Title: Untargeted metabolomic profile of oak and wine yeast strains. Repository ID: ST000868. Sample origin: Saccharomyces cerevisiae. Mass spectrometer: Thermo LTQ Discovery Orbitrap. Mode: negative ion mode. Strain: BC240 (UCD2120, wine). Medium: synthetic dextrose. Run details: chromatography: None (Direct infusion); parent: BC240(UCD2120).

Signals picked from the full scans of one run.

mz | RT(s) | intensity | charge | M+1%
102.056 | 13 | 5.4e5 | - | -
174.089 | 13 | 4.7e5 | 1 | 6
254.866 | 13 | 1.7e5 | - | -
292.822 | 13 | 1.4e5 | - | -
321.064 | 13 | 1.3e5 | - | -
344.033 | 13 | 1.0e5 | - | -
376.945 | 13 | 9.9e4 | - | -
205.053 | 13 | 7.9e4 | - | -
335.080 | 13 | 7.7e4 | - | -
383.115 | 13 | 6.2e4 | - | -
412.957 | 13 | 5.2e4 | - | -
118.981 | 13 | 5.1e4 | - | -
472.885 | 13 | 5.0e4 | - | -
139.008 | 13 | 4.3e4 | - | -
428.745 | 13 | 3.7e4 | - | -
367.106 | 13 | 2.3e6 | 1 | 13
366.109 | 13 | 5.3e5 | - | -
132.031 | 13 | 4.8e5 | - | -
128.036 | 13 | 3.6e5 | - | -
247.063 | 13 | 2.3e5 | - | -
326.110 | 13 | 2.1e5 | - | -
354.152 | 13 | 1.6e5 | - | -
127.052 | 13 | 1.1e5 | - | -
319.926 | 13 | 8.6e4 | - | -
303.952 | 13 | 6.8e4 | - | -
398.941 | 13 | 6.8e4 | - | -
188.057 | 13 | 5.1e4 | - | -
452.901 | 13 | 4.6e4 | - | -
318.941 | 13 | 4.0e4 | - | -
180.922 | 13 | 3.1e4 | - | -
325.126 | 14 | 3.7e5 | 1 | 12
215.033 | 14 | 2.2e5 | - | -
59.014 | 14 | 1.7e5 | - | -
134.916 | 14 | 1.0e5 | - | -
104.036 | 14 | 6.5e4 | - | -
270.849 | 14 | 6.3e4 | - | -
267.964 | 14 | 6.3e4 | - | -
157.032 | 14 | 5.3e4 | - | -
382.967 | 14 | 4.8e4 | - | -
341.908 | 14 | 4.5e4 | - | -
145.062 | 14 | 1.4e6 | 1 | 5
307.085 | 14 | 1.9e5 | - | -
187.042 | 14 | 1.3e5 | - | -
308.796 | 14 | 9.4e4 | - | -
217.030 | 14 | 5.7e4 | - | -
302.968 | 14 | 5.6e4 | - | -
266.005 | 14 | 5.0e4 | - | -
318.120 | 14 | 2.6e4 | - | -
131.083 | 15 | 6.0e5 | - | -
218.878 | 15 | 1.3e5 | - | -
118.051 | 15 | 1.2e5 | - | -
202.904 | 15 | 1.2e5 | - | -
168.028 | 15 | 1.1e5 | - | -
154.063 | 15 | 7.9e4 | - | -
180.931 | 15 | 6.4e4 | - | -
298.115 | 15 | 6.4e4 | - | -
677.499 | 15 | 5.6e4 | - | -
173.094 | 15 | 5.3e4 | - | -
316.855 | 15 | 5.2e4 | - | -
383.065 | 15 | 5.1e4 | - | -
306.088 | 15 | 5.1e4 | - | -
284.099 | 15 | 4.8e4 | - | -
336.962 | 15 | 4.5e4 | - | -
396.983 | 15 | 4.0e4 | - | -
286.865 | 15 | 3.9e4 | - | -
352.936 | 15 | 3.7e4 | - | -
292.831 | 15 | 2.4e4 | - | -
359.120 | 15 | 6.7e5 | 1 | 13
89.025 | 15 | 5.2e5 | - | -
113.025 | 15 | 4.5e5 | - | -
161.046 | 15 | 2.2e5 | - | -
184.002 | 15 | 2.1e5 | - | -
143.036 | 15 | 1.8e5 | - | -
225.062 | 15 | 1.0e5 | - | -
131.035 | 15 | 7.6e4 | - | -
281.979 | 15 | 6.9e4 | - | -
158.976 | 15 | 6.2e4 | - | -
228.919 | 15 | 3.5e4 | - | -
399.788 | 15 | 2.9e4 | - | -
154.976 | 15 | 2.8e4 | - | -
179.057 | 16 | 1.3e6 | 1 | 6
119.035 | 16 | 2.4e5 | - | -
156.991 | 16 | 1.6e5 | - | -
290.871 | 16 | 4.5e4 | - | -
300.881 | 16 | 4.4e4 | - | -
212.045 | 16 | 3.7e4 | - | -
100.934 | 16 | 5.2e4 | - | -
216.125 | 16 | 5.0e4 | - | -
486.027 | 16 | 5.0e4 | - | -
251.989 | 16 | 4.7e4 | - | -
186.930 | 16 | 4.1e4 | - | -
297.243 | 16 | 3.1e4 | - | -
252.886 | 16 | 2.9e4 | - | -
281.108 | 17 | 1.4e5 | - | -
128.960 | 17 | 1.3e5 | - | -
115.921 | 17 | 7.8e4 | - | -
195.734 | 17 | 7.6e4 | - | -
183.018 | 17 | 4.0e4 | - | -
346.838 | 17 | 6.7e4 | - | -
99.926 | 17 | 5.2e4 | - | -
143.012 | 17 | 5.2e4 | - | -
221.013 | 17 | 3.4e4 | - | -
142.976 | 18 | 2.3e5 | - | -
147.068 | 18 | 6.5e4 | - | -
250.898 | 18 | 3.7e4 | - | -
167.044 | 18 | 3.4e4 | - | -
251.097 | 18 | 4.5e4 | - | -
317.162 | 18 | 2.4e4 | - | -
230.914 | 20 | 3.2e4 | - | -
196.814 | 20 | 3.0e4 | - | -
158.971 | 20 | 6.7e4 | - | -
308.927 | 20 | 5.5e4 | - | -
178.942 | 21 | 6.0e4 | - | -
200.924 | 21 | 5.0e4 | - | -
264.914 | 21 | 3.7e4 | - | -
195.731 | 21 | 3.4e4 | - | -
116.960 | 21 | 1.1e5 | - | -
144.955 | 21 | 5.2e4 | - | -
199.170 | 21 | 4.4e4 | - | -
115.017 | 21 | 4.1e4 | - | -
195.735 | 22 | 6.1e4 | - | -
157.028 | 22 | 4.7e4 | - | -
103.040 | 22 | 4.7e4 | - | -
192.958 | 22 | 4.6e4 | - | -
486.031 | 22 | 4.6e4 | - | -
230.950 | 22 | 4.1e4 | - | -
318.901 | 22 | 4.1e4 | - | -
304.870 | 22 | 3.6e4 | - | -
196.959 | 22 | 2.2e4 | - | -
316.886 | 22 | 5.7e4 | - | -
314.897 | 22 | 3.3e4 | - | -
236.861 | 23 | 1.8e5 | - | -
210.914 | 23 | 1.8e5 | - | -
160.950 | 23 | 1.8e5 | - | -
304.849 | 23 | 7.1e4 | - | -
159.007 | 23 | 6.6e4 | - | -
342.826 | 23 | 6.3e4 | - | -
114.981 | 23 | 4.8e4 | - | -
206.929 | 23 | 4.2e4 | - | -
782.944 | 23 | 4.0e4 | - | -
216.898 | 23 | 3.8e4 | - | -
180.989 | 23 | 3.3e4 | - | -
530.468 | 23 | 3.1e4 | - | -
216.125 | 23 | 2.6e4 | - | -
270.881 | 23 | 1.0e5 | - | -
192.904 | 23 | 8.7e4 | - | -
302.891 | 23 | 7.2e4 | - | -
276.854 | 23 | 5.9e4 | - | -
318.865 | 23 | 5.8e4 | - | -
320.844 | 23 | 4.5e4 | - | -
150.947 | 23 | 2.9e4 | - | -
264.950 | 24 | 7.5e4 | - | -
288.875 | 24 | 7.0e4 | - | -
240.946 | 24 | 6.5e4 | - | -
195.738 | 24 | 6.3e4 | - | -
222.903 | 24 | 4.8e4 | - | -
280.924 | 24 | 4.0e4 | - | -
354.831 | 24 | 3.9e4 | - | -
699.882 | 24 | 3.8e4 | - | -
100.965 | 24 | 3.1e4 | - | -
294.875 | 24 | 6.3e4 | - | -
310.871 | 24 | 3.9e4 | - | -
248.940 | 24 | 3.6e4 | - | -
220.888 | 25 | 3.2e5 | - | -
254.875 | 25 | 1.2e5 | - | -
278.966 | 25 | 7.7e4 | - | -
330.864 | 25 | 5.2e4 | - | -
222.886 | 25 | 5.1e4 | - | -
252.886 | 25 | 3.4e4 | - | -
256.920 | 26 | 6.2e4 | - | -
278.902 | 26 | 4.8e4 | - | -
308.891 | 26 | 6.4e4 | - | -
270.935 | 26 | 5.7e4 | - | -
96.978 | 26 | 2.8e4 | - | -
195.087 | 27 | 2.7e4 | - | -
332.852 | 27 | 5.4e4 | - | -
233.925 | 28 | 5.8e4 | - | -
195.732 | 28 | 6.9e4 | - | -
782.933 | 28 | 3.5e4 | - | -
399.750 | 30 | 4.3e4 | - | -
158.971 | 31 | 4.0e4 | - | -
96.978 | 31 | 3.4e4 | - | -
308.928 | 32 | 4.7e4 | - | -
76.970 | 32 | 3.7e5 | - | -
192.994 | 32 | 1.1e5 | - | -
260.880 | 32 | 9.4e4 | - | -
302.927 | 32 | 8.9e4 | - | -
143.033 | 32 | 5.2e4 | - | -
216.005 | 32 | 4.5e4 | - | -
206.912 | 32 | 3.4e4 | - | -
216.124 | 32 | 3.3e4 | - | -
250.907 | 32 | 2.6e4 | - | -
326.852 | 33 | 8.5e4 | - | -
199.171 | 33 | 4.1e4 | - | -
156.955 | 33 | 4.0e4 | - | -
314.874 | 33 | 3.0e4 | - | -
142.997 | 33 | 2.9e4 | - | -
321.498 | 33 | 2.5e4 | - | -
292.917 | 34 | 5.7e4 | - | -
116.961 | 35 | 3.7e4 | - | -
84.991 | 36 | 3.8e4 | - | -
171.140 | 36 | 2.8e4 | - | -
195.743 | 36 | 7.3e4 | - | -
680.204 | 37 | 4.8e4 | - | -
59.014 | 37 | 3.4e4 | - | -
216.005 | 38 | 5.3e4 | - | -
782.959 | 38 | 3.7e4 | - | -
206.912 | 38 | 2.6e4 | - | -
318.887 | 39 | 3.5e4 | - | -
199.070 | 39 | 4.2e4 | - | -
184.950 | 39 | 3.8e4 | - | -
269.249 | 40 | 3.8e4 | - | -
156.955 | 41 | 6.2e4 | - | -
216.005 | 41 | 4.0e4 | - | -
178.963 | 41 | 3.8e4 | - | -
138.028 | 41 | 3.4e4 | - | -
326.910 | 41 | 2.6e4 | - | -
279.164 | 42 | 2.8e4 | - | -
186.930 | 42 | 2.2e4 | - | -
